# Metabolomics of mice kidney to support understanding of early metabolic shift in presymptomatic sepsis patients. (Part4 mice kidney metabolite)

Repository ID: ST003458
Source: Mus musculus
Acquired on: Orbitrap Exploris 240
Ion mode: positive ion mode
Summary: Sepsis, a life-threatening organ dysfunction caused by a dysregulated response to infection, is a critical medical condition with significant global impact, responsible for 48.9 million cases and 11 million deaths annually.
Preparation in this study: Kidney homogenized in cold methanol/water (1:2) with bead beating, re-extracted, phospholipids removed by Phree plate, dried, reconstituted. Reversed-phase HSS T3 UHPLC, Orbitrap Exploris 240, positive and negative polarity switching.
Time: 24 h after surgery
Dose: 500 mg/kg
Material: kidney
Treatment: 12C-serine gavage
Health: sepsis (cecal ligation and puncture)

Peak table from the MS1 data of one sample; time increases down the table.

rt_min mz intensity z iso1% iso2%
1.11 204.134 2.6e5 - - -
1.11 234.145 2.4e5 - - -
1.13 241.031 1.6e6 1 7 12
1.13 191.139 1.4e6 1 8 -
1.13 161.128 1.1e6 - - -
1.13 213.098 6.3e5 - - -
1.13 326.108 6.2e5 - - -
1.13 217.032 5.8e5 - - -
1.13 155.043 3.8e5 - - -
1.13 173.021 3.7e5 - - -
1.13 171.017 3.0e5 - - -
1.13 98.984 2.9e5 - - -
1.13 181.071 2.5e5 - - -
1.14 88.039 1.6e6 - - -
1.14 108.011 1.1e6 - - -
1.14 163.978 1.1e6 - - -
1.14 116.034 8.8e5 - - -
1.14 398.033 8.0e5 - - -
1.14 275.172 5.6e5 - - -
1.14 87.055 5.0e5 - - -
1.14 539.022 4.7e5 - - -
1.14 157.074 4.4e5 - - -
1.14 74.024 4.3e5 - - -
1.14 256.129 4.2e5 - - -
1.14 212.077 4.2e5 - - -
1.14 95.060 3.6e5 - - -
1.14 178.059 3.6e5 - - -
1.14 262.140 3.5e5 - - -
1.14 127.021 3.4e5 - - -
1.14 414.007 3.2e5 - - -
1.14 253.033 3.0e5 - - -
1.14 273.019 2.9e5 - - -
1.14 83.060 2.5e5 - - -
1.14 192.050 1.9e5 - - -
1.15 310.113 9.8e5 1 15 -
1.15 222.029 6.4e5 - - -
1.15 501.066 6.4e5 - - -
1.15 376.051 6.3e5 - - -
1.15 206.055 6.1e5 - - -
1.15 196.968 5.3e5 - - -
1.15 523.048 4.0e5 - - -
1.15 373.068 3.8e5 - - -
1.15 109.076 3.8e5 - - -
1.15 125.000 3.0e5 - - -
1.15 193.082 2.4e5 - - -
1.15 304.956 2.4e5 - - -
1.15 238.119 2.2e5 - - -
1.15 429.971 2.1e5 - - -
1.16 106.050 1.5e6 - - -
1.16 86.096 7.3e5 - - -
1.16 216.063 4.3e5 - - -
1.16 282.155 3.0e5 - - -
1.16 197.041 2.6e5 - - -
1.16 367.140 2.4e5 - - -
1.17 175.144 1.4e6 - - -
1.17 290.100 9.5e5 - - -
1.17 220.093 2.5e5 - - -
1.17 266.123 1.9e5 - - -
1.18 262.151 1.2e6 - - -
1.18 279.155 1.1e6 1 14 -
1.18 326.108 9.3e5 - - -
1.18 102.091 8.0e5 - - -
1.18 248.161 8.0e5 - - -
1.18 276.155 7.4e5 - - -
1.18 290.087 6.2e5 - - -
1.18 102.055 5.2e5 - - -
1.18 189.980 3.9e5 - - -
1.18 163.071 1.9e5 - - -
1.19 84.044 7.1e5 - - -
1.19 257.124 4.8e5 - - -
1.19 308.098 4.5e5 - - -
1.19 236.113 2.5e5 - - -
1.19 179.055 2.2e5 - - -
1.20 104.107 4.6e5 - - -
1.20 177.087 2.5e5 - - -
1.20 221.077 2.4e5 - - -
1.21 158.092 1.5e6 - - -
1.21 116.071 1.4e6 - - -
1.21 117.959 1.0e6 - - -
1.21 176.116 9.3e5 - - -
1.21 237.181 7.2e5 - - -
1.21 157.108 5.2e5 - - -
1.21 280.092 4.8e5 - - -
1.21 260.135 4.0e5 - - -
1.21 247.058 3.0e5 - - -
1.21 119.118 2.9e5 - - -
1.21 204.098 2.5e5 - - -
1.21 314.171 2.4e5 - - -
1.21 112.087 2.2e5 - - -
1.22 162.124 8.7e5 - - -
1.22 76.076 5.8e5 - - -
1.22 296.066 5.7e5 - - -
1.22 153.092 4.6e5 - - -
1.22 239.150 4.2e5 - - -
1.22 229.975 2.4e5 - - -
1.22 208.118 2.1e5 - - -
1.22 210.134 2.1e5 - - -
1.23 180.087 1.3e6 - - -
1.23 154.134 8.5e5 - - -
1.23 247.985 7.0e5 - - -
1.23 124.087 7.0e5 - - -
1.23 349.033 5.8e5 - - -
1.23 282.118 5.0e5 - - -
1.23 134.118 4.3e5 - - -
1.23 106.086 4.1e5 - - -
1.23 145.049 3.7e5 - - -
1.23 86.060 3.5e5 - - -
1.23 85.028 3.2e5 - - -
1.23 163.060 3.0e5 - - -
1.23 224.113 2.8e5 - - -
1.23 280.995 2.7e5 - - -
1.23 261.119 2.5e5 - - -
1.23 255.065 2.3e5 - - -
1.25 232.140 9.0e5 - - -
1.25 234.108 7.2e5 - - -
1.25 74.096 5.0e5 - - -
1.25 104.071 4.2e5 - - -
1.25 207.098 3.0e5 - - -
1.26 389.132 4.2e5 - - -
1.26 205.068 4.0e5 - - -
1.26 285.119 2.2e5 - - -
1.27 203.053 7.6e5 - - -
1.27 104.095 5.9e5 - - -
1.27 289.162 4.7e5 - - -
1.27 90.091 4.5e5 - - -
1.27 219.026 2.6e5 - - -
1.27 122.027 2.4e5 - - -
1.28 106.111 1.1e6 - - -
1.28 104.101 9.8e5 - - -
1.28 104.114 7.1e5 - - -
1.28 310.113 3.6e5 - - -
1.28 203.081 2.5e5 - - -
1.28 244.093 1.9e5 - - -
1.29 104.115 4.7e5 - - -
1.29 104.099 4.7e5 - - -
1.29 240.054 3.1e5 - - -
1.29 258.064 2.7e5 - - -
1.29 274.092 2.1e5 - - -
1.30 276.108 2.6e5 - - -
1.30 119.083 2.4e5 - - -
1.31 104.112 1.5e6 - - -
1.31 190.107 7.1e5 - - -
1.31 237.181 5.8e5 - - -
1.31 176.103 2.9e5 - - -
1.31 233.063 2.5e5 - - -
1.31 241.130 2.2e5 - - -
1.32 244.079 1.2e6 - - -
1.32 194.102 8.3e5 - - -
1.32 260.053 7.7e5 - - -
1.32 176.092 6.9e5 - - -
1.32 250.985 3.9e5 - - -
1.32 189.016 3.7e5 - - -
1.32 186.087 3.0e5 - - -
1.32 158.081 2.6e5 - - -
1.33 150.076 1.0e6 - - -
1.33 166.053 9.2e5 - - -
1.33 133.050 7.4e5 - - -
1.33 146.081 4.6e5 - - -
1.33 139.015 4.4e5 - - -
1.33 262.103 3.8e5 - - -
1.33 204.097 3.5e5 - - -
1.33 73.028 2.3e5 - - -
1.33 199.086 2.2e5 - - -
1.33 115.039 2.1e5 - - -
1.33 144.065 1.9e5 - - -
1.35 147.076 1.4e6 - - -
1.35 426.985 8.6e5 - - -
1.35 224.992 8.3e5 - - -
1.35 186.076 8.1e5 - - -
1.35 222.097 6.1e5 - - -
1.35 286.961 5.1e5 - - -
1.35 184.073 4.5e5 - - -
1.35 235.093 4.0e5 - - -
1.35 126.055 3.5e5 - - -
1.35 138.055 3.5e5 - - -
1.35 159.076 3.2e5 - - -
1.35 201.087 2.8e5 - - -
1.35 258.966 1.9e5 - - -
1.36 319.161 1.5e6 1 16 -
1.36 278.080 2.3e5 - - -
1.37 130.086 1.4e6 - - -
1.37 276.167 1.0e6 1 8 -
1.37 69.033 9.0e5 - - -
1.37 159.051 7.4e5 - - -
1.37 170.092 7.4e5 - - -
1.37 175.071 7.2e5 - - -
1.37 116.045 5.2e5 - - -
1.37 264.108 4.5e5 - - -
1.37 303.178 4.0e5 - - -
1.38 291.130 1.3e6 - - -
1.38 290.146 4.6e5 - - -
1.38 192.980 3.3e5 - - -
1.38 222.133 2.9e5 - - -
1.38 224.052 2.1e5 - - -
1.39 69.137 1.1e6 - - -
1.39 172.166 1.0e6 - - -
1.39 68.130 1.9e5 - - -
1.40 102.091 1.6e6 - - -
1.40 332.274 1.3e6 - - -
1.40 85.028 1.0e6 - - -
1.40 203.086 7.6e5 - - -
1.40 111.148 6.7e5 - - -
1.40 191.102 5.1e5 - - -
1.40 275.135 4.5e5 - - -
1.40 176.066 2.1e5 - - -
1.40 173.092 2.0e5 - - -
1.41 117.959 1.4e6 - - -
1.41 163.109 7.7e5 - - -
1.41 69.045 6.6e5 - - -
1.41 248.124 4.8e5 - - -
1.41 73.969 4.4e5 - - -
1.41 129.066 3.3e5 - - -
1.41 263.087 2.0e5 - - -
1.42 247.042 5.7e5 - - -
1.42 234.097 2.3e5 - - -
1.44 173.042 1.4e6 - - -
1.44 235.092 5.1e5 - - -
1.44 294.118 4.1e5 - - -
1.45 304.162 1.2e6 - - -
1.46 205.082 2.9e5 - - -
1.47 337.161 1.5e6 1 15 -
1.47 514.172 1.5e6 - - -
1.47 117.959 1.3e6 - - -
1.47 215.995 1.3e6 - - -
1.47 204.087 1.0e6 1 9 -
1.47 399.108 9.3e5 - - -
1.47 285.053 9.3e5 - - -
1.47 161.092 8.1e5 - - -
1.47 138.052 7.4e5 - - -
1.47 222.097 6.0e5 1 11 -
1.47 186.076 5.4e5 - - -
1.47 117.068 5.2e5 - - -
1.47 89.964 5.1e5 - - -
1.47 162.076 5.0e5 - - -
1.47 231.134 4.3e5 - - -
1.47 221.113 3.8e5 - - -
1.47 445.138 3.0e5 - - -
1.47 210.089 2.6e5 - - -
1.47 398.121 2.5e5 - - -
1.47 144.065 2.4e5 - - -
1.47 331.059 2.0e5 - - -
1.49 120.066 3.1e5 - - -
1.49 168.065 2.0e5 - - -
1.50 236.113 1.5e6 - - -
1.50 138.055 1.0e6 - - -
1.50 168.087 9.8e5 - - -
1.50 244.079 9.3e5 1 8 -
1.50 150.076 5.5e5 - - -
1.50 115.087 4.0e5 - - -
1.50 132.113 3.9e5 - - -
1.50 218.114 3.3e5 - - -
1.50 133.050 2.5e5 - - -
1.50 200.103 2.1e5 - - -
1.52 294.118 6.0e5 1 11 -
1.53 176.128 1.0e6 - - -
1.53 69.045 5.3e5 - - -
1.54 192.123 7.7e5 - - -
1.54 273.119 5.0e5 - - -
1.54 289.047 4.5e5 - - -
1.55 133.074 1.4e6 1 4 -
1.55 232.118 7.2e5 - - -
1.55 345.078 6.7e5 - - -
1.55 134.027 4.7e5 - - -
1.55 130.086 4.6e5 - - -
1.55 218.150 4.4e5 - - -
1.55 115.063 4.2e5 - - -
1.55 147.076 3.2e5 - - -
1.55 232.001 3.2e5 - - -
1.55 245.136 3.0e5 - - -
1.55 296.134 2.8e5 - - -
1.55 88.022 2.2e5 - - -
1.55 194.048 2.0e5 - - -
1.56 219.098 1.2e6 - - -
1.56 120.102 1.2e6 - - -
1.56 191.103 9.2e5 - - -
1.56 249.108 9.0e5 - - -
1.56 144.102 8.9e5 - - -
1.56 201.087 8.6e5 - - -
1.56 188.128 6.7e5 - - -
1.56 100.076 6.1e5 - - -
1.56 157.061 5.6e5 - - -
1.56 347.229 5.3e5 - - -
1.56 244.166 4.7e5 - - -
1.56 162.956 4.3e5 - - -
1.56 141.066 4.0e5 - - -
1.56 220.118 3.8e5 - - -
1.56 276.119 3.7e5 - - -
1.56 148.060 3.4e5 - - -
1.56 127.050 2.5e5 - - -
1.56 204.123 2.2e5 - - -
1.56 276.192 2.2e5 - - -
1.56 201.632 2.0e5 - - -
1.56 143.082 1.9e5 - - -
1.56 218.113 1.9e5 - - -
1.56 113.071 1.9e5 - - -
1.56 87.044 1.9e5 - - -
1.58 255.145 6.1e5 1 12 -
1.58 260.197 5.2e5 - - -
1.58 244.129 3.2e5 - - -
1.58 210.061 3.0e5 - - -
1.58 72.081 2.3e5 - - -
1.60 135.121 1.3e6 1 6 -
1.60 169.097 1.1e6 1 8 -
1.60 102.091 6.5e5 - - -
1.60 152.071 5.8e5 - - -
1.61 189.087 2.0e5 - - -
1.62 361.165 9.4e5 1 15 -
1.62 521.106 5.3e5 - - -
1.62 252.078 3.6e5 - - -
1.62 523.104 2.8e5 - - -
1.63 277.103 5.2e5 - - -
1.63 259.092 4.8e5 - - -
1.63 69.045 4.0e5 - - -
1.63 292.018 1.9e5 - - -
1.65 161.092 1.4e6 1 7 -
1.65 144.065 1.1e6 1 8 -
1.67 118.086 1.4e6 - - -
1.67 217.118 6.5e5 1 10 -
1.67 175.108 2.1e5 - - -
1.68 217.068 7.3e5 1 6 -
1.68 163.060 4.9e5 - - -
1.68 236.113 2.8e5 1 10 -
1.68 85.028 2.1e5 - - -
1.69 69.045 5.1e5 - - -
1.69 74.096 4.5e5 - - -
1.70 188.115 5.5e5 2 19 -
1.70 375.224 4.6e5 1 17 -
1.70 303.166 2.0e5 - - -
1.72 176.092 3.5e5 - - -
1.73 189.123 4.0e5 1 8 -
1.74 248.113 1.5e6 1 12 -
1.74 190.144 9.9e5 1 11 -
1.74 95.060 9.4e5 1 5 -
1.75 114.066 2.3e5 - - -
1.76 69.045 5.0e5 - - -
1.76 204.147 3.6e5 - - -
1.76 113.071 3.1e5 - - -
1.76 302.067 2.7e5 - - -
1.77 198.087 8.6e5 1 9 -
1.77 176.139 4.0e5 - - -
1.77 179.128 3.2e5 2 21 -
1.77 144.048 3.0e5 - - -
1.77 255.145 2.8e5 - - -
1.79 171.076 3.6e5 1 8 -
1.79 88.076 2.4e5 - - -
1.80 232.129 9.0e5 1 10 -
1.80 173.092 4.2e5 - - -
1.80 357.250 2.6e5 1 22 -
1.80 317.193 2.1e5 - - -
1.81 80.049 9.1e5 - - -
1.81 375.710 4.7e5 2 33 -
1.81 278.117 3.9e5 1 11 -
1.81 360.224 1.9e5 - - -
1.82 229.118 4.7e5 1 10 -
1.82 324.059 4.7e5 1 19 -
1.82 123.055 4.3e5 1 10 -
1.82 235.119 2.4e5 - - -
1.83 253.130 1.6e6 1 11 -
1.83 218.011 8.4e5 - - -
1.83 289.085 8.0e5 - - -
1.83 406.164 7.8e5 - - -
1.83 405.156 6.6e5 - - -
1.83 255.098 5.8e5 1 13 -
1.83 522.235 2.8e5 1 28 -
1.84 98.096 3.9e5 - - -
1.84 389.104 2.5e5 - - -
1.84 101.060 2.4e5 - - -
1.85 177.087 1.3e6 - - -
1.85 311.127 1.1e6 1 13 -
1.85 212.103 3.7e5 - - -
1.85 243.134 3.7e5 - - -
1.88 80.049 1.6e6 1 5 -
1.88 222.113 1.1e6 1 12 -
1.88 104.107 5.8e5 - - -
1.88 104.071 4.9e5 - - -
1.88 287.117 4.2e5 - - -
1.88 337.161 2.7e5 - - -
1.88 289.187 2.6e5 - - -
1.88 347.204 2.5e5 - - -
1.88 267.127 2.1e5 - - -
1.89 245.113 6.1e5 - - -
1.89 256.275 5.2e5 - - -
1.89 358.113 3.8e5 - - -
1.89 140.143 2.8e5 - - -
1.89 255.145 2.5e5 - - -
1.89 173.165 2.3e5 - - -
1.90 244.111 4.7e5 - - -
1.90 207.098 3.7e5 - - -
1.90 167.091 2.8e5 - - -
1.91 246.156 1.4e6 1 11 -
1.91 134.081 1.0e6 - - -
1.91 185.128 3.0e5 2 23 -
1.91 174.087 2.9e5 - - -
1.91 241.130 2.6e5 - - -
1.92 114.091 8.4e5 1 6 -
1.92 118.123 4.9e5 - - -
1.92 369.250 2.5e5 1 23 -
1.92 74.060 2.4e5 - - -
1.93 84.044 1.5e6 1 4 -
1.93 145.050 9.0e5 1 6 -
